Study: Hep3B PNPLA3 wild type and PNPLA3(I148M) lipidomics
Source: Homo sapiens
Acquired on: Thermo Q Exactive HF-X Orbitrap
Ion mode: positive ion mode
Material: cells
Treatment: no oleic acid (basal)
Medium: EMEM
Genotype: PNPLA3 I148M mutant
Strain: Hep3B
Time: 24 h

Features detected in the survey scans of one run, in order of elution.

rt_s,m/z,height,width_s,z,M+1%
677,1576.0542,5.5e6,5,1,101
677,842.5689,4.5e6,7,1,48
678,506.4931,3.1e6,6,-,-
678,524.5032,2.2e6,6,-,-
678,734.6665,2.1e6,8,-,-
678,746.4449,2.0e6,4,-,-
679,1549.1025,5.8e6,10,-,-
679,1603.0772,4.1e6,14,-,-
679,1485.0592,1.6e6,7,-,-
679,765.7265,1.6e6,26,-,-
679,792.5889,1.4e6,8,-,-
680,1574.1149,2.6e6,13,1,112
681,1602.0754,2.5e6,9,-,-
681,758.4404,2.0e6,13,-,-
681,1479.1191,1.3e6,7,-,-
681,570.4569,1.1e6,11,-,-
682,770.5491,2.2e6,7,-,-
683,551.5033,4.5e6,7,1,34
683,1627.0783,4.3e6,4,1,99
683,752.5004,3.5e6,16,-,-
683,764.7118,3.4e6,13,-,-
683,1528.0551,2.0e6,10,-,-
683,1604.0816,3.6e6,9,-,-
683,788.5147,2.9e6,6,-,-
683,1619.1089,2.1e6,6,-,-
683,758.1930,2.0e6,13,-,-
683,753.4909,1.6e6,31,-,-
683,341.3048,1.6e6,6,-,-
684,683.6086,8.6e5,18,-,-
685,1645.1264,7.2e6,7,1,96
685,749.5324,4.9e6,10,-,-
685,1791.1477,4.8e6,5,1,90
685,778.5375,3.6e6,16,1,72
685,909.5455,3.3e6,7,1,56
685,758.9476,1.9e6,11,-,-
685,1775.1249,1.5e6,4,-,-
685,765.5336,1.4e6,9,-,-
686,758.4652,2.8e6,14,2,63
686,1515.0614,2.3e6,5,-,-
686,1671.1413,2.0e6,7,1,108
686,760.3730,2.0e6,13,-,-
686,772.7778,1.9e6,7,-,-
687,214.3539,3.3e6,7,-,-
688,1529.0617,2.7e6,11,-,-
688,791.5422,1.5e6,8,-,-
688,758.7197,1.5e6,12,-,-
689,750.5354,2.8e6,10,-,-
689,1679.1106,1.2e6,5,-,-
689,1558.0828,1.8e6,10,1,111
689,1576.1267,1.3e6,9,-,-
689,1421.0124,1.0e6,7,-,-
689,803.6109,8.6e5,6,-,-
690,789.5481,6.0e6,11,-,-
690,930.6057,5.2e6,7,1,57
690,653.5490,4.8e6,7,1,35
690,784.6691,3.9e6,13,-,-
690,784.4998,3.6e6,18,-,-
690,913.5781,1.2e6,5,-,-
691,822.5393,1.5e6,9,-,-
691,652.5381,1.5e6,7,-,-
692,1568.1591,3.1e6,17,1,110
692,796.5242,2.0e6,18,-,-
692,850.5594,9.7e5,6,-,-
693,1432.0373,3.2e6,4,1,83
693,738.5050,3.1e6,6,1,40
693,1508.0734,2.8e6,14,1,77
693,636.4961,2.2e6,11,-,-
693,719.5956,2.2e6,15,-,-
694,1474.0842,6.6e6,12,1,86
694,723.5098,4.2e6,11,1,51
694,790.5759,2.1e6,12,-,-
694,1449.0671,1.9e6,6,1,45
694,482.4048,1.0e6,18,-,-
694,538.5187,9.4e5,5,-,-
695,603.5336,7.3e6,11,-,-
695,779.1931,1.3e6,25,-,-
695,816.5505,1.1e6,9,-,-
696,807.5709,7.5e6,14,-,-
696,1458.0521,4.6e6,7,1,81
696,282.2788,1.3e6,6,-,-
696,797.5285,9.2e5,11,-,-
696,302.7891,8.1e5,13,-,-
697,816.5899,2.3e6,11,1,61
697,1510.0728,1.2e6,15,-,-
697,1578.0642,1.1e6,6,1,102
697,834.5279,2.8e6,10,1,46
697,1504.0514,1.7e6,7,1,98
697,1546.0882,1.4e6,11,-,-
697,605.5400,9.3e5,5,-,-
697,702.6517,9.1e5,12,-,-
697,706.5020,8.1e5,9,-,-
698,1484.0672,6.8e6,8,1,88
698,764.5273,6.5e6,17,1,33
698,1528.1255,2.0e6,8,-,-
698,1624.0727,1.0e6,6,1,115
699,1554.0713,5.5e6,6,1,94
699,846.5996,4.5e6,10,1,66
699,748.4872,1.6e6,7,-,-
699,736.6604,1.3e6,10,-,-
699,1571.1031,1.3e6,10,-,-
699,1596.1163,1.2e6,8,1,89
699,738.3808,1.2e6,15,-,-
699,644.4936,9.0e5,19,-,-
700,743.5751,1.0e6,8,-,-
701,1580.0853,2.1e6,7,1,47
701,1462.0813,1.9e6,8,1,88
701,1488.0948,1.3e6,7,-,-
702,1496.1481,2.7e6,7,-,-
702,1570.0975,1.1e6,9,-,-
702,860.5405,1.1e6,8,-,-
702,1465.0972,9.3e5,5,-,-
702,1452.0979,8.2e5,10,-,-
702,246.1009,6.3e5,8,-,-
703,1478.1147,2.0e6,16,1,113
703,690.5420,2.0e6,10,1,50
703,584.4729,1.1e6,20,-,-
703,714.9359,9.5e5,8,-,-
703,1558.1098,7.5e5,9,-,-
704,728.5224,2.8e6,10,1,54
704,726.2363,1.1e6,8,-,-
704,1511.1764,4.2e6,10,1,88
704,1495.1451,2.6e6,8,-,-
704,1485.1601,2.5e6,10,1,82
704,1565.1439,1.3e6,10,-,-
704,654.5536,1.3e6,7,-,-
704,1497.1541,1.1e6,5,-,-
705,774.5427,6.8e6,9,1,49
705,751.5994,1.9e6,11,-,-
705,1466.1128,1.4e6,6,-,-
705,683.6087,1.0e6,6,-,-
706,804.5526,7.1e6,10,1,58
706,1504.1326,2.6e6,14,-,-
706,1473.1572,2.6e6,8,1,84
706,791.5709,2.2e6,6,-,-
706,1480.1199,1.4e6,8,-,-
706,1525.0988,9.9e5,6,-,-
707,1506.2220,7.2e6,8,1,74
707,892.5892,2.0e6,7,-,-
707,753.9912,1.1e6,14,-,-
707,1540.2057,1.0e6,7,-,-
708,759.6916,3.1e6,11,-,-
708,615.5345,1.8e6,8,-,-
708,1561.1889,1.4e6,11,-,-
708,753.2352,1.3e6,11,-,-
709,1499.1749,7.8e6,10,1,78
709,1592.1607,1.7e6,13,-,-
709,1469.1273,1.1e6,8,-,-
709,313.2734,1.1e6,10,-,-
709,834.6462,9.7e5,10,-,-
709,762.5834,7.5e5,4,-,-
710,1568.1629,3.4e6,11,1,82
710,1467.1186,9.0e5,10,-,-
710,1545.1613,7.9e5,6,-,-
711,788.5951,2.5e6,12,-,-
711,1563.2032,1.7e6,11,1,78
711,1053.7109,1.6e6,6,-,-
711,227.0701,1.4e6,25,-,-
711,746.6923,1.2e6,7,-,-
711,849.6186,8.6e5,6,-,-
711,1530.1470,6.5e6,11,1,86
711,1501.1858,3.9e6,8,-,-
711,1539.2018,3.0e6,11,-,-
711,1505.1316,2.6e6,12,-,-
711,1593.1662,1.5e6,14,-,-
711,1528.1235,1.5e6,10,-,-
711,760.7070,1.4e6,14,-,-
712,1492.1300,3.7e6,11,1,83
712,791.0440,2.5e6,17,-,-
712,778.2025,2.5e6,17,-,-
712,863.5629,2.3e6,11,1,56
712,822.5400,1.6e6,15,-,-
712,741.6357,1.5e6,15,-,-
712,678.5061,1.4e6,6,-,-
712,1525.1938,1.2e6,9,-,-
712,826.5581,1.1e6,16,-,-
712,665.4585,7.3e5,7,-,-
713,880.5893,4.2e6,12,1,54
713,214.3490,2.6e6,19,-,-
713,1052.7076,2.3e6,8,-,-
713,794.5956,1.7e6,10,-,-
713,746.9439,9.6e5,12,-,-
713,340.2924,7.7e5,10,-,-
714,784.6500,3.7e6,8,-,-
714,753.6752,3.4e6,14,-,-
714,830.5660,2.7e6,12,1,46
714,341.3047,2.2e6,14,-,-
714,1594.1741,1.8e6,12,1,85
714,1496.1466,1.5e6,9,-,-
714,605.5406,8.6e5,4,-,-
715,746.6475,4.8e6,13,-,-
715,1556.1647,4.4e6,10,1,74
715,752.5671,2.9e6,15,-,-
715,740.6448,2.9e6,16,-,-
715,570.5471,2.2e6,7,1,41
715,819.6088,1.3e6,31,-,-
715,792.0592,1.2e6,16,-,-
715,811.6491,1.1e6,14,-,-
715,1566.1364,9.5e5,5,-,-
715,617.5500,8.8e5,10,-,-
715,746.1953,8.7e5,14,-,-
716,820.6068,2.2e6,10,1,58
716,1488.0984,2.2e6,13,1,102
716,1554.1437,1.8e6,10,1,82
716,743.6032,1.4e6,10,-,-
716,817.3857,1.2e6,15,-,-
716,803.8979,1.1e6,12,-,-
717,339.2889,3.4e6,10,-,-
717,710.5590,1.6e6,7,-,-
717,600.4672,1.2e6,11,-,-
717,773.6307,1.1e6,9,-,-
717,342.3083,6.6e5,9,-,-
717,1519.1477,3.2e6,14,1,78
717,367.3204,1.7e6,10,-,-
717,894.6072,1.0e6,6,-,-
718,1576.1317,2.6e6,10,1,87
718,810.5109,1.4e6,11,-,-
719,766.5697,6.3e6,10,1,38
719,601.5186,5.7e6,9,1,53
719,563.5029,3.5e6,9,1,41
719,651.5340,1.5e6,13,-,-
719,778.5969,1.3e6,9,-,-
719,778.8976,1.1e6,12,-,-
719,1574.1130,1.1e6,14,-,-
719,766.3477,1.0e6,13,-,-
719,765.5231,9.9e5,6,-,-
719,852.5718,5.8e5,11,-,-
720,1532.0632,4.0e6,6,1,87
720,1512.0966,3.6e6,9,1,81
720,1550.1149,2.9e6,11,1,96
720,1508.0682,2.8e6,8,1,104
720,1472.0629,1.4e6,9,1,79
720,1558.0796,1.3e6,10,1,109
720,1524.0981,1.2e6,21,1,94
720,748.5354,1.0e6,10,-,-
720,786.5471,7.8e5,8,-,-
720,1562.1083,7.6e5,17,-,-
721,889.5787,6.2e6,7,1,56
721,818.5677,4.0e6,11,1,59
721,1657.1215,1.3e6,4,-,-
721,911.5615,1.3e6,6,-,-
721,760.3732,1.3e6,5,-,-
721,1470.0515,1.0e6,3,-,-
721,684.2021,1.0e6,19,1,68
722,1534.0797,5.4e6,8,1,79
722,653.5491,2.8e6,9,1,56
722,1655.1068,1.2e6,4,-,-
722,652.5380,8.6e5,10,-,-
723,930.6050,3.7e6,5,1,56
723,1515.1173,3.0e6,14,-,-
723,1538.1075,2.7e6,11,1,106
723,762.3635,7.7e5,3,-,-
724,1496.0656,1.8e6,9,1,83
724,762.5641,1.6e6,9,-,-
724,1579.1478,1.2e6,15,1,84
724,1476.0969,9.3e5,10,-,-
724,1549.1037,6.2e5,17,-,-
724,692.5581,3.9e6,21,1,58
724,1553.1327,2.0e6,17,-,-
725,627.5339,6.8e6,10,1,42
725,790.5356,3.7e6,13,1,47
725,1498.0795,2.3e6,10,1,78
725,1537.0981,2.2e6,8,-,-
725,932.6179,1.7e6,12,1,40
726,792.5898,5.9e6,22,1,56
726,589.5187,5.2e6,8,1,37
726,752.5201,1.5e6,7,-,-
726,672.5250,8.6e5,30,-,-
726,1565.1301,7.2e5,12,-,-
726,763.5660,6.5e5,10,-,-
727,850.5597,8.9e5,10,-,-
727,777.6006,5.8e5,18,-,-
728,716.5575,3.8e6,27,1,36
728,713.6554,2.9e6,10,1,53
728,700.5276,8.9e5,9,-,-
728,695.6449,8.1e5,8,-,-
728,826.5580,7.9e5,10,-,-
728,1125.9794,6.8e5,5,-,-
728,1485.0723,6.4e5,9,-,-
728,541.5289,6.4e5,7,-,-
729,1522.0812,1.4e6,10,-,-
729,639.5341,9.8e5,10,-,-
729,496.4206,7.4e5,23,-,-
729,1370.0930,7.3e5,6,1,96
729,658.5955,7.1e5,25,-,-
729,339.2893,6.5e5,13,-,-
730,264.2683,4.2e6,7,1,18
730,613.5183,3.9e6,7,1,35
730,1306.0648,1.2e6,9,1,91
730,880.5892,1.1e6,4,-,-
730,776.5166,1.1e6,3,-,-
730,1564.1237,1.1e6,16,-,-
730,1332.0788,8.5e5,8,1,105
730,502.4979,3.9e6,7,1,41
730,576.4748,2.7e6,8,1,43
730,582.5565,2.2e6,7,1,47
730,1077.0338,1.2e6,4,-,-
730,1344.0793,1.1e6,7,1,89
730,699.6032,1.1e6,31,-,-
730,282.2789,1.0e6,9,-,-
730,1501.0992,9.4e5,12,-,-
730,802.5340,7.9e5,7,-,-
730,1292.0479,7.5e5,4,-,-
731,818.6052,2.0e6,30,-,-
732,684.6115,9.3e5,21,-,-
732,1508.0728,7.0e5,4,1,111
732,703.6550,6.6e5,18,-,-
733,665.5980,1.2e6,26,-,-
733,841.5754,7.6e5,18,-,-
733,526.5192,6.8e5,8,-,-
733,1582.1036,6.0e5,5,1,94
734,886.6316,3.2e6,13,1,62
734,864.5742,2.1e6,8,1,40
734,703.6250,2.1e6,24,1,26
734,591.5343,1.6e6,12,1,43
734,723.6011,1.6e6,20,-,-
734,719.6072,9.9e5,8,1,47
734,666.6581,8.9e5,21,-,-
735,776.5435,4.9e6,12,1,62
735,918.6064,1.9e6,7,1,49
735,641.5499,1.4e6,6,1,52
735,920.6197,1.2e6,7,1,45
735,784.5181,1.0e6,4,-,-
735,849.6196,9.3e5,20,-,-
735,643.5651,8.7e5,10,-,-
735,804.5500,8.4e5,22,-,-
735,693.6863,7.6e5,9,-,-
735,901.5782,7.4e5,4,-,-
735,728.5198,6.6e5,16,-,-
736,617.5503,7.1e5,12,-,-
737,836.5442,4.3e6,14,-,-
737,729.6600,1.1e6,14,-,-
737,628.4995,9.2e5,35,-,-
737,615.4869,7.3e5,25,-,-
737,482.4048,1.1e6,39,1,40
737,600.4676,1.0e6,25,-,-
737,653.5498,8.8e5,10,-,-
738,685.6237,7.4e6,27,-,-
738,820.5798,3.0e6,13,1,59
738,512.4154,9.6e5,23,-,-
738,718.6455,8.9e5,27,-,-
738,683.6570,6.9e5,20,-,-
738,313.3210,6.3e5,20,-,-
739,667.6129,1.7e6,22,-,-
739,742.5732,1.3e6,21,1,50
740,614.4833,1.8e6,26,-,-
740,274.2737,1.5e6,21,-,-
740,556.4415,1.2e6,19,-,-
740,702.6511,1.1e6,22,-,-
741,844.5839,2.5e6,9,1,61
741,683.6078,1.6e6,24,-,-
741,658.5093,1.4e6,64,1,62
741,707.6046,1.1e6,18,-,-
741,644.4937,1.0e6,35,-,-
741,724.6045,1.0e6,18,-,-
741,608.5247,7.7e5,6,-,-
741,854.6370,7.5e5,10,-,-
742,570.4573,2.1e6,35,-,-
742,665.6549,1.8e6,26,-,-
742,526.4310,1.6e6,44,-,-
742,848.6165,1.5e6,21,-,-
742,745.6555,1.5e6,12,-,-
742,584.4727,1.1e6,26,-,-
742,540.4467,1.1e6,33,-,-
742,828.6219,9.9e5,7,1,34
742,810.6892,8.7e5,5,-,-
742,688.5204,7.9e5,26,1,55
742,468.3892,6.7e5,18,-,-
742,246.1010,6.5e5,26,-,-
743,681.6500,4.7e6,26,1,49
743,744.5893,2.2e6,13,-,-
743,668.6168,1.1e6,25,-,-
744,718.5735,7.3e6,18,1,47
744,686.6271,3.5e6,27,1,34
744,702.5352,1.2e6,32,-,-
744,657.5930,1.2e6,24,-,-
744,784.4993,1.1e6,5,-,-
744,704.5560,8.5e5,14,1,65
744,814.6073,6.3e5,6,-,-
744,817.3881,5.8e5,13,-,-
745,882.5975,1.7e6,5,1,72
745,848.5570,1.3e6,7,1,37
746,856.5819,3.6e6,5,1,47
746,858.5977,3.2e6,6,1,65
746,1621.1951,9.4e5,5,-,-
746,802.5600,8.2e5,13,-,-
747,820.6207,1.2e6,5,-,-
747,780.5902,9.3e5,7,-,-
747,795.5703,7.9e6,23,-,-
747,1518.1419,4.1e6,7,1,67
747,1568.1586,3.4e6,4,1,83
747,1544.1564,2.8e6,17,-,-
747,1594.1797,2.7e6,4,1,83
747,546.5240,2.2e6,6,1,44
747,757.6215,1.8e6,6,-,-
748,1506.1374,2.4e6,10,-,-
748,772.5221,1.8e6,8,-,-
748,1490.1138,1.8e6,5,-,-
748,1533.1600,1.7e6,7,-,-
749,1596.1874,4.0e6,7,1,67
749,932.6221,3.7e6,7,1,77
